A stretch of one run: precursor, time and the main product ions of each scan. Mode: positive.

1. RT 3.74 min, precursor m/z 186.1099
peaks = {163.0931: 100, 145.0800: 51, 127.0676: 34, 186.1130: 30, 146.0839: 12, 181.1051: 10, 145.9052: 10, 74.9937: 10, 115.9319: 10, 143.9728: 10, 161.9853: 9, 159.9418: 7, 168.9987: 7, 106.9136: 7, 89.0089: 7, 78.9910: 6, 150.0414: 6, 117.9494: 6, 163.0078: 6, 125.0273: 6, 117.0449: 5, 76.9738: 5}

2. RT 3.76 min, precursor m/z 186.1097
peaks = {163.0928: 100, 145.0810: 30, 186.1089: 24, 127.0695: 22, 164.0946: 15, 84.9277: 14, 74.9922: 10, 89.0120: 7, 145.9056: 7, 181.1054: 6, 85.0144: 5, 128.9200: 5, 165.0867: 5, 173.0610: 5, 99.0322: 5, 103.9119: 4, 121.0400: 4, 168.9442: 4, 146.0794: 3, 162.9841: 3, 78.9911: 3, 83.0522: 3}

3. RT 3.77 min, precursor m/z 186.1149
peaks = {163.0938: 100, 145.0802: 63, 127.0674: 52, 99.0323: 20, 143.9708: 19, 74.9929: 14, 84.9265: 11, 141.9359: 11, 89.0086: 10, 128.0738: 9, 140.9772: 8, 147.0634: 8, 161.9827: 8, 169.1366: 7, 120.9695: 7, 134.9301: 7, 97.9626: 7, 131.0184: 7, 181.1046: 7, 144.9789: 6, 163.9153: 6, 103.0304: 5}

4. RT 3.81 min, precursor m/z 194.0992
peaks = {194.0986: 100, 135.0197: 21, 135.0872: 15, 130.9758: 15, 147.0537: 13, 99.9565: 12, 123.0510: 12, 146.9720: 11, 166.8443: 11, 134.0795: 11, 148.9866: 10, 143.9503: 10, 167.9730: 10, 147.9682: 9, 149.0698: 9, 122.0479: 9, 171.9390: 9, 170.0351: 8, 137.9135: 8, 84.9303: 7, 152.9243: 7, 190.9800: 4}

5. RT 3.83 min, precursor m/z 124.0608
peaks = {124.0616: 100, 113.9383: 16, 84.9294: 10, 83.0294: 10, 81.0366: 7, 82.0408: 6, 114.9327: 6}

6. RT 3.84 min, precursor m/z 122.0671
peaks = {122.0707: 100, 113.9349: 21, 97.9832: 12, 80.9086: 10, 92.9914: 10, 87.9957: 9, 120.0558: 6}

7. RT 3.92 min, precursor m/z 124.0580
peaks = {84.9318: 100, 99.9212: 66, 113.9373: 61, 115.9385: 55, 81.0368: 45, 109.9249: 44}

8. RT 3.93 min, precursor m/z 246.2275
peaks = {246.2276: 100, 124.0607: 30, 228.2137: 10, 106.0595: 7, 80.9159: 7, 102.0647: 5, 165.0883: 5, 88.0430: 5, 188.9360: 5, 202.1995: 5, 184.1948: 4, 229.2178: 4, 229.0005: 4, 122.8484: 4, 99.0856: 4, 125.0630: 4, 107.0747: 3, 232.0450: 3, 136.9915: 3, 206.1162: 3, 99.0487: 3, 130.9734: 3}

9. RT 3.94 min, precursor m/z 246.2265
peaks = {246.2276: 100, 124.0609: 25, 227.1700: 8, 84.9309: 4, 228.2182: 4, 226.1685: 4, 213.1167: 3, 125.0710: 3, 113.0727: 2, 142.0278: 2, 106.0597: 2, 213.9599: 2, 209.1577: 2, 243.0832: 2, 107.0549: 2, 242.8884: 2, 144.9039: 2, 206.1178: 2, 160.9563: 2, 235.0460: 2, 105.0417: 2, 186.0329: 2}

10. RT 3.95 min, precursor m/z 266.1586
peaks = {266.1581: 100, 224.9875: 6, 181.0668: 5, 101.0487: 4, 114.9793: 4, 232.9079: 4, 123.0932: 4, 198.9381: 4, 82.9501: 4, 152.8651: 4, 169.0657: 4, 220.8613: 4, 117.9684: 4, 136.8956: 4, 204.9862: 4, 203.7831: 3, 204.8658: 3, 240.9257: 3, 84.9285: 3, 202.8548: 3, 80.9156: 3, 238.9449: 3}

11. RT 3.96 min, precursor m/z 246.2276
peaks = {246.2267: 100, 227.1694: 10, 124.0634: 9, 206.8744: 2, 228.2138: 2, 130.9719: 2, 133.9375: 2, 148.0639: 1, 209.1343: 1, 243.0396: 1, 125.0623: 1, 135.8929: 1, 223.9485: 1, 97.0703: 1, 181.1573: 1, 224.8954: 1, 226.1590: 1, 115.0497: 1, 102.0645: 1, 112.0131: 1, 228.1448: 1, 204.2422: 1}

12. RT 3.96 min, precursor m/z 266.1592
peaks = {266.1573: 100, 225.0305: 15, 239.9137: 13, 166.9568: 12, 187.0840: 12, 207.0506: 12, 202.9428: 11, 205.0244: 11, 220.1648: 10, 222.8992: 10, 195.0974: 10, 156.9311: 10, 179.0518: 10, 149.9816: 9, 180.8639: 9, 249.0566: 9, 148.9552: 9, 176.0722: 9, 206.1155: 9, 222.9757: 8, 225.0032: 8, 157.0454: 8}

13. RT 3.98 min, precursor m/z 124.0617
peaks = {124.0614: 100, 99.9198: 10, 84.9257: 10, 86.9455: 8, 83.0284: 7, 115.9343: 7, 117.9064: 6, 90.9176: 6, 112.9641: 4}

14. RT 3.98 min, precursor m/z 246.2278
peaks = {246.2279: 100, 124.0611: 18, 102.0619: 4, 201.0012: 3, 207.1396: 3, 98.0340: 3, 177.0124: 3, 106.0575: 3, 176.8720: 3, 224.9432: 2, 221.9103: 2, 185.8907: 2, 137.1083: 2, 227.0762: 2, 231.9093: 2, 152.8633: 2, 243.0869: 2, 161.0572: 2, 189.0296: 2, 206.8716: 2, 206.9114: 2, 147.8965: 2}

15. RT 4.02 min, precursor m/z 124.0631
peaks = {124.0604: 100, 113.9383: 17, 99.9027: 6}

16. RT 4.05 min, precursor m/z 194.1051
peaks = {135.0191: 100, 130.9779: 53, 95.0534: 30, 182.0694: 27, 158.0191: 26, 136.9124: 22, 128.9647: 20, 179.8909: 20, 165.0246: 19, 172.1011: 17, 158.9095: 16, 166.0649: 15, 99.9597: 14, 113.9383: 13, 156.9530: 11, 153.9289: 10}

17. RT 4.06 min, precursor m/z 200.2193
peaks = {200.2186: 100, 158.9424: 32, 143.8825: 16, 128.9264: 15, 174.9657: 13, 156.9969: 11, 81.0120: 10, 123.0879: 9, 152.9273: 9, 116.9470: 9, 160.9304: 8, 140.0047: 8, 135.9438: 8, 84.9282: 7, 130.9487: 7, 182.9406: 6, 130.9737: 6, 117.9277: 4}

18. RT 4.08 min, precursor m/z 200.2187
peaks = {200.2190: 100, 116.1181: 26, 158.9443: 22, 181.9722: 15, 161.9829: 14, 115.0156: 11, 131.9527: 10, 168.8972: 9, 195.0040: 9, 139.0493: 9, 157.9780: 8, 160.9331: 8, 76.8956: 7, 156.9505: 6, 128.9259: 6}

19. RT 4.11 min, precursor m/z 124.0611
peaks = {124.0614: 100, 84.9303: 8, 113.9376: 8, 84.0352: 6, 99.9247: 5, 90.9181: 4, 97.0350: 4}

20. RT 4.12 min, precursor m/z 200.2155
peaks = {200.2188: 100, 169.9809: 12, 176.9549: 11, 156.9772: 9, 158.9416: 9, 114.9502: 8, 128.9965: 8, 130.9766: 8, 128.9229: 8, 103.0438: 7, 181.9696: 7, 182.9454: 7, 137.9404: 7, 178.9489: 7, 186.9956: 7, 149.0248: 6, 135.9162: 6, 96.9276: 6, 160.9882: 5, 161.0061: 5, 154.9467: 5, 157.9812: 5}

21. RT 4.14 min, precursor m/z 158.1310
peaks = {158.1312: 100, 102.0626: 13, 128.9256: 11, 116.9463: 9, 106.9650: 6, 148.9938: 5, 115.9288: 5, 117.9239: 5, 112.9617: 5, 130.0424: 5, 113.0682: 4, 84.9253: 4, 124.9415: 4, 133.9467: 4, 155.0476: 4, 90.9157: 4, 145.9194: 4, 112.9458: 4}

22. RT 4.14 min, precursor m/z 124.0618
peaks = {124.0613: 100, 113.9344: 13, 116.9436: 4, 84.9284: 3, 115.8495: 2}

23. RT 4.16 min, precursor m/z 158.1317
peaks = {158.1322: 100, 102.0622: 11, 128.9239: 2, 117.9253: 1, 106.9650: 1, 139.9459: 1, 116.9088: 1, 106.9371: 1, 133.9439: 1, 124.9727: 1, 76.8957: 1, 135.9211: 1, 97.0344: 1, 101.0283: 1, 116.9486: 1, 115.9301: 1, 146.9352: 1, 103.0650: 1}

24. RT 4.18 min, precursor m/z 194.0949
peaks = {194.0969: 100, 135.0186: 33, 130.9781: 19, 152.9377: 11, 99.9691: 10, 114.9832: 10, 170.9492: 10, 188.0075: 10, 108.9325: 9, 96.9975: 9, 112.9636: 8, 153.1093: 8, 180.0914: 8, 166.9561: 8, 166.8401: 7, 182.8877: 7, 82.9897: 7, 94.9530: 7, 173.0720: 7, 182.9295: 7, 125.0713: 7, 142.0324: 6}

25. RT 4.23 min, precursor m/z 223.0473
peaks = {223.0465: 100, 207.0144: 76, 190.9810: 38, 208.9930: 22, 208.0070: 14, 141.9382: 13, 84.9281: 11, 199.9813: 10, 158.9474: 9, 180.0577: 9, 205.8551: 9, 196.9405: 7, 198.9158: 7, 180.9871: 7, 82.9482: 7, 83.0534: 7, 216.9162: 6, 144.9766: 6, 109.0353: 6, 126.0369: 6, 142.9520: 6, 148.9916: 6}

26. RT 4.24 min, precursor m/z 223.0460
peaks = {207.0151: 100, 223.0467: 56, 190.9810: 25, 208.9924: 20, 142.9538: 19, 208.0157: 18, 209.9929: 16, 199.9766: 13, 201.1181: 13, 181.9685: 12, 176.9603: 10, 162.9188: 9, 97.9148: 9, 95.0197: 9, 144.9934: 9, 122.9212: 8, 101.9222: 8, 188.9351: 8, 127.9393: 8, 132.9881: 7, 158.9743: 7, 82.9132: 7}

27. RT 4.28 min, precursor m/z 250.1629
peaks = {250.1632: 100, 228.9002: 20, 239.0843: 18, 168.9557: 15, 139.9825: 14, 180.8873: 13, 187.0521: 13, 146.9223: 13, 181.0587: 13, 135.9411: 13, 165.9039: 12, 217.9485: 12, 179.0364: 11, 208.9241: 11, 228.8180: 11, 223.9676: 11, 241.0088: 11, 245.9024: 11, 148.8762: 10, 239.8626: 10, 84.9300: 10, 191.0445: 10}

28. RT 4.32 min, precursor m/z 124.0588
peaks = {124.0597: 100, 84.9271: 15, 112.9985: 6, 81.9091: 6, 97.0338: 6, 96.9647: 5, 116.9438: 5, 121.0076: 5}

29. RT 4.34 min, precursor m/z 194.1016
peaks = {194.0984: 100, 135.0179: 18, 164.9648: 13, 115.9331: 11, 99.9562: 10, 172.0814: 10, 107.9333: 9, 152.9386: 9, 112.9651: 8, 152.9596: 8, 143.9725: 7, 158.9182: 7, 189.0349: 7, 112.8913: 6, 133.9512: 6, 157.0083: 6, 80.9149: 5, 128.9562: 4}

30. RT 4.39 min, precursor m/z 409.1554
peaks = {409.1562: 100, 349.1467: 9, 101.0310: 7, 365.8741: 7, 84.9328: 6, 280.9823: 6, 374.3844: 6, 203.9268: 6, 281.9261: 6, 351.0123: 6, 380.9379: 6, 297.0916: 6, 309.6729: 6, 340.8263: 6, 388.8834: 6, 388.2129: 6, 119.0561: 5, 385.0677: 5, 379.8389: 5, 208.0151: 5, 263.1195: 5, 276.8783: 5}

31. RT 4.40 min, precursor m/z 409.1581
peaks = {409.1533: 100, 138.9879: 14, 407.1650: 14, 377.0019: 13, 220.9824: 13, 238.9053: 13, 249.0712: 11, 84.9297: 11, 212.0368: 11, 376.0403: 10, 127.0500: 10, 256.8552: 10, 278.9535: 9, 300.9736: 9, 386.1212: 9, 91.9744: 9, 343.1417: 9, 371.2454: 9, 401.9745: 9, 191.0121: 9, 197.8749: 9, 266.0573: 9}

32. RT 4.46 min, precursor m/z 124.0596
peaks = {124.0600: 100, 84.9290: 15, 83.0275: 10, 99.9195: 8, 100.9187: 5}

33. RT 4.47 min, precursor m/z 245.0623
peaks = {245.0635: 100, 124.0608: 22, 179.9991: 18, 112.9640: 17, 226.1632: 15, 222.0034: 14, 130.8692: 14, 227.1732: 13, 88.0448: 12, 152.9366: 11, 161.9669: 11, 208.9588: 11, 226.0524: 11, 143.0156: 11, 84.9253: 10, 243.1690: 10, 100.0841: 10, 163.0170: 10, 198.8935: 10, 163.0551: 9, 204.9051: 9, 202.1008: 8}

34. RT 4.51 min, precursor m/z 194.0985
peaks = {194.0985: 100, 135.0217: 27, 84.9306: 13, 91.9398: 11, 170.9390: 9, 154.9753: 8, 168.8886: 8, 159.0221: 8, 171.0468: 8, 191.9902: 7, 102.9260: 7, 170.0066: 6, 130.9802: 6, 107.0240: 6, 117.9017: 6, 99.9557: 6, 148.9646: 6, 189.9753: 6, 166.0004: 5, 131.9786: 5, 138.9853: 5, 80.8885: 5}

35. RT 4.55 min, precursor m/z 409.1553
peaks = {409.1553: 100, 386.9227: 7, 325.1520: 7, 363.2490: 7, 373.0172: 7, 180.0484: 7, 346.8965: 7, 204.0312: 6, 209.0793: 6, 352.8817: 6, 153.0660: 6, 179.9580: 6, 282.0527: 6, 314.8412: 6, 387.8170: 6, 237.9379: 6, 317.9791: 6, 290.9433: 6, 298.8582: 6, 306.8751: 6, 338.8695: 6, 84.9283: 5}

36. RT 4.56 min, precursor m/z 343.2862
peaks = {240.2163: 100, 241.2202: 28, 343.2835: 27, 183.1527: 7, 76.9719: 7, 230.9624: 6, 308.0028: 6, 287.0502: 6, 321.0212: 6, 325.2570: 5, 161.0660: 5, 240.9015: 5, 193.0719: 5, 226.1957: 5, 188.9355: 5, 194.9958: 5, 332.0144: 5, 219.8404: 4, 121.0038: 4, 233.0029: 4, 111.0495: 4, 121.0707: 4}

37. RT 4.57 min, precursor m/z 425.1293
peaks = {425.1306: 100, 184.9917: 6, 272.9682: 5, 197.0571: 5, 242.0149: 5, 258.8726: 5, 329.3356: 4, 335.8396: 4, 350.8478: 4, 166.0385: 4, 136.8997: 4, 285.2632: 4, 365.2111: 4, 168.8387: 4, 331.2310: 4, 275.9526: 4, 138.9802: 3, 165.0369: 3, 179.1257: 3, 236.9106: 3, 407.2297: 3, 80.9992: 3}

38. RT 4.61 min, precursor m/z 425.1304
peaks = {425.1304: 100, 218.9818: 5, 388.7940: 4, 376.9258: 4, 403.4432: 4, 353.0796: 4, 368.8515: 3, 139.0524: 3, 252.9079: 3, 342.8914: 3, 347.3743: 3, 123.0127: 3, 387.0765: 3, 132.9030: 3, 175.8744: 3, 235.0332: 3, 239.0999: 3, 324.9591: 3, 348.3879: 3, 410.9483: 3, 153.0694: 3, 295.1052: 3}

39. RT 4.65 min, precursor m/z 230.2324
peaks = {230.2323: 100, 212.2165: 6, 218.9317: 5, 204.9440: 5, 109.0746: 5, 210.0137: 5, 184.1605: 4, 211.9246: 4, 179.0804: 4, 212.8893: 4, 143.9717: 3, 180.0526: 3, 212.9750: 3, 201.0626: 3, 168.9542: 3, 170.0260: 3, 214.8972: 3, 222.1190: 3, 82.9491: 2}

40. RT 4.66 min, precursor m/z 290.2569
peaks = {290.2569: 100, 242.2323: 17, 88.0472: 5, 133.0412: 5, 198.8962: 4, 243.2353: 4, 176.9833: 3, 105.0370: 3, 239.1410: 3, 236.1036: 3, 214.1855: 3, 251.9120: 3, 178.8714: 2, 210.2059: 2, 215.8611: 2, 228.8250: 2, 196.9953: 2, 213.0273: 2, 252.8979: 2, 271.0321: 2, 90.9493: 2, 150.9693: 2}

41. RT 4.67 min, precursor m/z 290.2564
peaks = {290.2567: 100, 242.2334: 16, 243.2355: 4, 130.9760: 3, 220.9181: 2, 250.1374: 2, 171.0568: 2, 267.0208: 2, 270.0363: 2, 285.1251: 1, 228.0647: 1, 255.1511: 1, 188.9067: 1, 276.9458: 1, 174.1299: 1, 216.0432: 1, 204.8939: 1, 90.9501: 1, 251.8884: 1, 268.2092: 1, 173.0920: 1, 225.1052: 1}

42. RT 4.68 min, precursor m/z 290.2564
peaks = {290.2566: 100, 242.2326: 19, 243.2347: 4, 118.0597: 2, 88.0440: 2, 243.1322: 2, 257.1639: 1, 272.2471: 1, 111.0588: 1, 102.0649: 1, 81.0396: 1, 219.9379: 1, 163.0174: 1, 170.8297: 1, 188.9033: 1, 220.9129: 1, 122.0522: 1, 189.0201: 1, 161.0139: 1, 239.9696: 1, 229.1016: 1, 242.8890: 1}

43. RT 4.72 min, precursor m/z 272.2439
peaks = {272.2435: 100, 254.2324: 55, 244.9401: 42, 242.9078: 40, 138.9795: 38, 193.1399: 37, 206.8962: 37, 215.0388: 37, 90.8719: 36, 225.0703: 33, 249.0417: 33, 265.0562: 32, 83.0175: 31, 83.0540: 31, 157.0607: 31, 172.0320: 31, 256.2494: 30, 149.0717: 28, 232.9109: 27, 266.0944: 26, 167.0506: 25, 208.8265: 25}

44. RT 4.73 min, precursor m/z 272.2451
peaks = {254.2327: 100, 272.2439: 74, 158.9078: 37, 131.9489: 26, 213.1133: 21, 131.0273: 20, 124.9967: 20, 189.9288: 19, 215.8717: 19, 222.9297: 19, 235.1811: 18, 247.9424: 18, 88.0411: 17, 189.8803: 16, 227.1205: 16, 232.8422: 15, 234.8295: 15, 182.0032: 14, 230.8708: 14, 140.8916: 14, 226.8689: 14, 188.9005: 13}

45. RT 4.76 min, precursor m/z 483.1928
peaks = {483.1924: 100, 312.0962: 14, 481.1924: 12, 288.9036: 12, 292.9175: 12, 407.1323: 12, 437.1981: 12, 214.9211: 11, 264.1156: 11, 465.3024: 11, 251.0756: 11, 150.9465: 10, 209.8789: 10, 311.0715: 10, 360.1271: 10, 436.2180: 9, 443.9305: 9, 354.8892: 9, 394.7969: 9, 404.6837: 9, 481.3046: 9, 254.1621: 9}

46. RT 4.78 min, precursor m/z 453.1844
peaks = {453.1845: 100, 182.0714: 12, 249.0093: 11, 158.0069: 10, 243.0521: 9, 234.9740: 9, 330.0783: 9, 361.0292: 9, 393.2232: 9, 253.9004: 8, 376.8340: 8, 318.8511: 8, 220.9284: 8, 357.9892: 8, 392.9911: 8, 83.9422: 7, 140.0085: 7, 425.4933: 7, 130.9780: 7, 162.9740: 7, 230.2038: 7, 248.0497: 7}

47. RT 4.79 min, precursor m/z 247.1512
peaks = {124.0604: 100, 191.1255: 13, 224.0968: 13, 238.9474: 13, 212.1320: 12, 169.0641: 10, 174.9430: 10, 207.1257: 9, 176.9884: 9, 191.9681: 8, 230.8383: 8, 182.9474: 8, 200.9467: 8, 247.1506: 8, 125.0666: 7, 204.8678: 7, 206.1198: 7, 224.8798: 7, 156.8935: 6, 178.9350: 5}

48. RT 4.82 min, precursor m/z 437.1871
peaks = {437.1898: 100, 403.0623: 14, 264.8460: 14, 394.4611: 14, 211.8816: 13, 313.9857: 13, 163.0335: 12, 170.9225: 12, 217.1741: 12, 273.0481: 12, 357.8969: 12, 376.8924: 11, 312.7435: 11, 401.4946: 11, 200.9738: 11, 268.8713: 10, 351.9073: 10, 334.0229: 10, 431.0008: 10, 130.9748: 10, 192.8698: 10, 273.1687: 10}

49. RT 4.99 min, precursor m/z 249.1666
peaks = {249.1656: 100, 214.9421: 17, 124.0577: 15, 159.0260: 12, 192.9207: 12, 150.8706: 11, 221.9721: 11, 133.9886: 11, 161.1112: 10, 198.9291: 10, 227.9415: 10, 236.0711: 10, 130.9346: 10, 149.0690: 10, 108.0400: 9, 224.9276: 9, 123.0536: 8, 156.8640: 8, 167.9757: 8, 182.9337: 8, 192.0041: 8, 132.8778: 8}

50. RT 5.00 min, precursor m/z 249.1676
peaks = {249.1672: 100, 135.0582: 26, 167.0337: 8, 242.9360: 8, 110.9510: 8, 190.9109: 7, 98.9434: 7, 207.8542: 7, 165.0328: 7, 124.0601: 7, 138.8957: 7, 155.9832: 7, 202.0071: 7, 166.0956: 6, 214.8940: 6, 137.0251: 6, 209.0143: 6, 174.1091: 6, 239.8907: 6, 186.9274: 5, 213.9339: 5, 125.0587: 3}

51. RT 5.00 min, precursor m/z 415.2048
peaks = {119.0595: 100, 120.0633: 17, 415.2033: 14, 135.0561: 9, 147.0388: 8, 136.0557: 6, 351.8553: 6, 133.0396: 5, 233.8680: 5, 103.0272: 5, 207.0592: 4, 143.0367: 4, 97.9597: 4, 107.0570: 4, 260.9157: 4, 363.2598: 4, 98.9592: 4, 122.0664: 4, 341.1415: 4, 287.0216: 3, 334.8003: 3, 140.9402: 3}

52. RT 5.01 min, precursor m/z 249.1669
peaks = {249.1679: 100, 135.0557: 30, 236.0718: 28, 169.0291: 27, 181.0464: 19, 178.0394: 18, 125.0684: 15, 202.9441: 14, 124.0603: 13, 148.0263: 13, 119.0603: 13, 147.0167: 12, 80.9186: 12, 149.0661: 11, 179.0398: 10, 176.9886: 9, 214.0593: 9, 239.0549: 9, 107.0574: 9, 146.9489: 9, 128.9573: 9, 172.9842: 8}

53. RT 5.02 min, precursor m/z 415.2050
peaks = {119.0590: 100, 135.0556: 16, 120.0625: 10, 415.2059: 5, 129.0292: 4, 147.0430: 2, 107.0590: 2, 133.0403: 2, 281.1243: 2, 117.0429: 1, 136.0590: 1, 111.0166: 1}

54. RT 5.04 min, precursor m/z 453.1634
peaks = {453.1602: 100, 451.3103: 6, 140.0369: 5, 422.4629: 5, 429.9813: 4, 366.9711: 4, 219.0380: 4, 266.9508: 4, 407.2176: 4, 410.0231: 4, 101.9913: 4, 185.0049: 4, 237.0888: 4, 321.0856: 4, 349.0970: 4, 114.9744: 3, 259.0435: 3, 293.9731: 3, 349.1467: 3, 377.8263: 3, 388.8904: 3, 220.8732: 3}

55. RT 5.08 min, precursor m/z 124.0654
peaks = {83.0295: 100, 78.0012: 77, 122.0721: 73, 80.0008: 70, 113.9374: 65, 97.9031: 63, 99.9212: 60, 116.9432: 60, 116.9181: 47, 115.9167: 42}

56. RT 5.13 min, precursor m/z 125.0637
peaks = {84.9292: 100, 125.0647: 42, 87.9916: 9, 113.0055: 8, 115.9138: 8}

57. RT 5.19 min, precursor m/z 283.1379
peaks = {283.1399: 100, 218.9414: 20, 206.9146: 14, 182.8802: 13, 225.1721: 13, 119.0552: 12, 101.0340: 11, 160.9810: 11, 224.9678: 11, 230.8839: 11, 235.9359: 11, 241.9091: 11, 260.9905: 11, 168.9898: 10, 250.9662: 10, 240.2108: 9, 244.9707: 9, 258.9362: 9, 206.8340: 9, 123.0178: 9, 138.9801: 8, 252.8855: 7}

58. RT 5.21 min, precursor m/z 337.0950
peaks = {337.0952: 100, 335.2121: 17, 315.1746: 11, 329.1134: 10, 194.0265: 10, 254.8106: 10, 209.0638: 9, 261.9454: 9, 152.0602: 9, 274.8729: 8, 283.9580: 8, 318.9817: 8, 109.0777: 8, 214.1989: 8, 159.0582: 8, 190.9990: 8, 300.9571: 8, 304.8879: 8, 277.2036: 7, 307.1572: 7, 308.9638: 7, 189.0204: 7}

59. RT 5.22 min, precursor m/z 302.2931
peaks = {302.2969: 100, 234.9163: 13, 162.9003: 12, 198.8925: 12, 258.9666: 10, 115.0772: 10, 203.0028: 10, 206.9094: 10, 283.1094: 10, 85.0714: 9, 250.8900: 9, 231.0247: 9, 83.0201: 9, 217.8725: 9, 125.9747: 8, 263.9613: 7, 285.2878: 7, 258.2603: 7, 248.9974: 5, 206.9508: 5, 247.0764: 5}

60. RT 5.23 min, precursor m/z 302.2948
peaks = {302.2925: 100, 231.0857: 11, 261.0529: 9, 284.2783: 8, 238.9326: 7, 255.9074: 6, 268.9163: 6, 278.9134: 6, 123.0902: 6, 210.9512: 6, 290.1542: 6, 169.0580: 6, 220.9343: 5, 238.8736: 5, 256.9403: 5, 258.8969: 5, 184.9238: 5, 225.1112: 5, 259.8304: 5, 260.0935: 5, 123.0520: 5, 140.0523: 5}

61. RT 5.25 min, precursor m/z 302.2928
peaks = {302.2914: 100, 272.9235: 8, 262.0530: 7, 84.0575: 7, 151.9596: 6, 263.9307: 6, 269.0276: 6, 189.0277: 6, 286.0620: 6, 184.9260: 6, 152.9291: 6, 168.9170: 6, 172.9231: 6, 177.1448: 5, 245.0242: 5, 169.9771: 5, 198.8928: 5, 198.9123: 5, 161.0666: 5, 218.9016: 5, 80.9166: 5, 118.9741: 5}

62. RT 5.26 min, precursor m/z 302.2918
peaks = {302.2905: 100, 183.0653: 15, 130.9722: 15, 278.9044: 13, 216.9051: 13, 204.9852: 13, 207.0079: 12, 256.8779: 12, 264.9038: 11, 155.0756: 11, 140.8863: 11, 257.0431: 11, 284.2876: 11, 281.8809: 10, 88.0423: 10, 115.9341: 10, 269.8671: 10, 279.0600: 10, 290.7892: 10, 120.0615: 10, 123.0901: 9, 80.9203: 9}

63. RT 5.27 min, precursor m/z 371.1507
peaks = {369.1735: 100, 369.2925: 98, 229.9049: 96, 331.0075: 96, 93.1261: 95, 252.0571: 93, 360.0122: 89, 225.9272: 88, 269.2380: 81, 335.8263: 81, 129.0299: 79, 118.0044: 77, 176.9788: 75, 351.0191: 75, 126.9877: 74, 328.9863: 74, 344.9840: 74, 348.9918: 72, 238.0413: 70, 101.0295: 68, 346.1601: 68, 356.9977: 68}

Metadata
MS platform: maXis
Run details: run type: blank
Title: 20200205 FecalKit LCMS Evaluation
